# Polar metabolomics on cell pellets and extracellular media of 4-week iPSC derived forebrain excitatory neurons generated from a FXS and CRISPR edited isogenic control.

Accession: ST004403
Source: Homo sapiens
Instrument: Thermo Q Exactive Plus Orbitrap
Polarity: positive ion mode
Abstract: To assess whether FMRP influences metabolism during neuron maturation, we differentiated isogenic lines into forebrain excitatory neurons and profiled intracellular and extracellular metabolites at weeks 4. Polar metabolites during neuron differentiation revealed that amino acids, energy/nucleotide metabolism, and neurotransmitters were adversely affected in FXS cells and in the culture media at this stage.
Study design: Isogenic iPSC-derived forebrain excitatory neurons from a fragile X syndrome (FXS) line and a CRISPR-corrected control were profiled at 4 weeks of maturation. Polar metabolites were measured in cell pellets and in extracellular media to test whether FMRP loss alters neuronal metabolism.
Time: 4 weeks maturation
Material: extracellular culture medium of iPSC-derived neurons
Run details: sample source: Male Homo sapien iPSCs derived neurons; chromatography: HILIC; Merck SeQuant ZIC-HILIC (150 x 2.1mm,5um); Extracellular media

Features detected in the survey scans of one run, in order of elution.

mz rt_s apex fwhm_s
221.017 913 6.0e4 153
260.072 913 4.2e4 125
137.065 913 3.1e4 41
274.994 915 4.9e4 111
124.004 915 4.2e4 176
383.218 915 4.1e4 57
174.149 915 3.0e4 20
253.216 915 2.6e4 6
452.881 916 7.2e4 108
121.084 916 2.8e4 41
237.196 916 2.3e4 13
115.070 917 2.6e4 13
172.146 919 3.5e4 153
106.053 919 3.2e4 16
140.021 920 4.2e4 111
180.904 920 3.2e4 38
171.138 920 3.0e4 19
101.035 920 2.6e4 12
280.984 922 6.8e4 149
379.968 922 3.6e4 36
132.089 922 2.6e4 19
196.170 922 2.5e4 12
400.244 923 4.4e4 112
212.212 923 3.5e4 32
134.073 923 2.7e4 13
351.937 925 6.1e4 114
199.015 925 3.6e4 51
383.217 925 3.1e4 13
179.990 926 5.0e4 82
200.165 926 4.2e4 22
286.958 926 3.7e4 47
258.243 926 3.3e4 16
71.069 926 2.9e4 13
390.877 926 2.6e4 19
187.144 926 2.5e4 16
123.117 928 3.8e4 12
146.093 928 3.7e4 51
126.078 928 3.3e4 16
308.884 928 3.2e4 20
230.175 928 3.0e4 31
222.149 928 2.4e4 10
110.097 929 3.0e4 9
297.960 931 1.0e5 154
191.180 931 3.9e4 57
200.201 931 3.7e4 54
117.139 931 3.7e4 61
144.077 931 3.5e4 23
229.236 931 3.4e4 22
170.081 931 3.3e4 32
125.060 932 3.0e4 15
359.922 932 3.0e4 22
198.001 934 7.4e4 60
75.094 934 5.6e4 155
185.165 934 4.4e4 25
148.116 934 4.1e4 25
123.007 934 4.0e4 29
168.113 934 3.6e4 101
256.263 934 3.0e4 16
217.950 935 3.1e4 16
290.269 935 2.7e4 13
84.064 936 3.5e4 31
216.123 936 3.5e4 39
167.154 936 2.9e4 9
169.122 936 2.2e4 13
142.098 938 3.0e4 20
218.896 939 3.7e4 51
158.986 939 3.3e4 22
227.201 941 3.4e4 18
195.088 941 3.2e4 19
254.175 942 3.6e4 19
438.841 944 5.3e4 146
133.086 944 4.8e4 106
121.973 944 2.3e4 16
89.055 945 3.3e4 9
178.098 945 2.7e4 15
106.053 945 2.7e4 10
374.903 947 1.6e5 148
273.960 947 5.3e4 36
460.823 947 2.8e4 17
171.157 950 2.6e4 19
313.176 951 4.0e4 25
174.149 951 3.4e4 17
234.149 951 3.4e4 71
255.195 951 3.2e4 16
220.206 951 2.9e4 28
226.180 951 2.9e4 16
147.169 951 2.8e4 23
172.146 951 2.8e4 7
218.955 952 3.7e4 38
144.077 952 3.4e4 9
147.065 952 3.2e4 38
171.138 952 3.2e4 16
225.196 952 3.2e4 13
123.117 952 3.1e4 19
422.865 952 2.8e4 16
193.123 954 3.6e4 99
340.268 954 3.5e4 6
146.926 954 3.3e4 17
139.075 954 3.1e4 25
147.068 954 2.9e4 25
187.097 954 2.8e4 13
175.090 955 4.3e4 23
244.903 955 4.1e4 20
256.263 955 3.4e4 10
204.923 957 3.5e4 16
75.058 958 4.5e4 7
260.912 960 4.4e4 22
309.227 961 7.5e4 19
127.123 961 6.0e4 29
198.128 961 5.4e4 29
117.091 961 5.4e4 25
120.102 961 5.4e4 19
185.129 961 4.9e4 22
290.269 961 4.8e4 9
141.091 961 4.6e4 41
200.165 961 4.6e4 20
215.158 961 4.5e4 10
223.154 961 4.4e4 60
183.149 961 4.3e4 13
192.102 961 4.3e4 14
147.169 961 4.1e4 22
114.105 961 4.1e4 20
226.180 961 3.8e4 19
167.090 961 3.6e4 19
284.197 963 2.0e5 32
121.076 963 5.3e4 22
194.154 963 5.1e4 81
398.265 963 4.4e4 20
213.094 963 4.2e4 14
178.086 963 3.7e4 77
392.287 963 3.5e4 31
286.958 964 6.1e4 14
84.064 964 5.3e4 12
185.165 964 5.0e4 35
183.102 964 4.8e4 23
110.097 964 4.8e4 33
173.092 964 4.7e4 29
185.184 964 4.2e4 19
209.190 964 4.0e4 23
116.082 964 3.9e4 12
89.073 964 3.5e4 13
180.113 964 3.3e4 12
197.129 965 6.2e4 36
150.078 965 6.0e4 9
313.176 965 4.9e4 16
227.937 965 4.7e4 22
197.092 965 4.7e4 26
400.244 967 6.5e4 25
212.212 967 6.4e4 36
105.070 967 5.5e4 29
192.138 967 5.4e4 77
198.124 967 4.9e4 36
98.080 967 4.8e4 10
286.310 967 4.5e4 13
176.092 967 4.2e4 25
140.959 967 4.1e4 162
86.084 967 3.7e4 17
133.076 968 5.7e4 17
214.099 968 5.4e4 33
126.078 968 5.1e4 35
195.088 968 4.7e4 23
170.081 968 4.5e4 25
159.169 968 4.1e4 9
159.100 968 3.9e4 45
362.898 970 5.8e4 25
213.123 970 5.8e4 32
133.101 970 4.9e4 175
161.999 970 4.9e4 210
201.124 970 4.5e4 17
71.069 970 4.4e4 43
326.280 970 3.8e4 13
168.066 970 3.7e4 25
284.927 970 3.6e4 17
227.164 970 3.6e4 14
89.055 971 7.0e4 27
132.150 971 6.0e4 13
200.128 971 5.8e4 103
112.062 971 5.1e4 22
230.175 971 3.9e4 17
400.857 973 5.0e4 46
290.269 973 3.9e4 12
232.170 974 4.7e4 32
115.070 974 3.7e4 13
378.875 976 5.0e4 59
163.087 976 3.8e4 17
429.279 976 3.5e4 19
115.076 977 5.4e4 14
266.080 977 4.5e4 10
187.144 977 3.9e4 32
219.983 978 6.1e4 116
160.902 978 3.8e4 9
184.108 978 3.8e4 9
340.268 983 4.3e4 22
121.102 983 4.2e4 12
241.216 983 3.8e4 17
240.143 984 4.1e4 14
